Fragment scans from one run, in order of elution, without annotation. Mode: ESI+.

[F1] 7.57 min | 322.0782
strong (>30%): 299.062
medium (5-30%): 300.062 283.031 281.051
weak (<5%): 284.031

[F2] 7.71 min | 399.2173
strong (>30%): 399.215 311.295
medium (5-30%): 194.936 123.042 262.925 64.978 281.996 331.057 382.234 346.235

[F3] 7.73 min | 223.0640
strong (>30%): 223.063 91.868 123.082 87.992

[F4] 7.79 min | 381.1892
strong (>30%): 145.043 381.190 129.048 123.042 69.070 374.987 107.846 121.101 209.882
medium (5-30%): 242.100

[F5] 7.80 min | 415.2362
strong (>30%): 313.206 119.086 331.216
medium (5-30%): 64.978 295.195 415.240 314.211 369.233 123.042 127.009

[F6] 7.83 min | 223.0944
strong (>30%): 223.094
medium (5-30%): 155.975 119.085 83.086 70.998 60.051

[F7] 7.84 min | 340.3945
strong (>30%): 340.394
medium (5-30%): 57.070 123.042 209.079 81.070
weak (<5%): 71.086 69.070 280.140 224.749

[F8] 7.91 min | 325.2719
strong (>30%): 325.272
medium (5-30%): 123.042 71.086 198.091 237.110 57.070 123.117 69.070 85.101 91.870

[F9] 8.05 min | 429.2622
strong (>30%): 429.262
medium (5-30%): 317.136 301.140 91.866 311.295 278.690
weak (<5%): 57.029

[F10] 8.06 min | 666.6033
strong (>30%): 171.014
medium (5-30%): 153.004 391.307 155.019 603.918 61.984 464.941
weak (<5%): 50.918 59.917 137.008

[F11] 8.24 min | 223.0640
strong (>30%): 223.064
medium (5-30%): 155.975 200.862 121.102 147.118 137.965 111.044 50.895

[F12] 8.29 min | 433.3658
strong (>30%): 433.367 375.323 329.178 229.002
medium (5-30%): 123.042 283.263 347.188 214.985 197.012 197.079

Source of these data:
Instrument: Q Exactive
Method: C18 RP, positive, Q Exactive
Run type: blank
Study: Pseudomonas psychrophila strain JB418 W and M
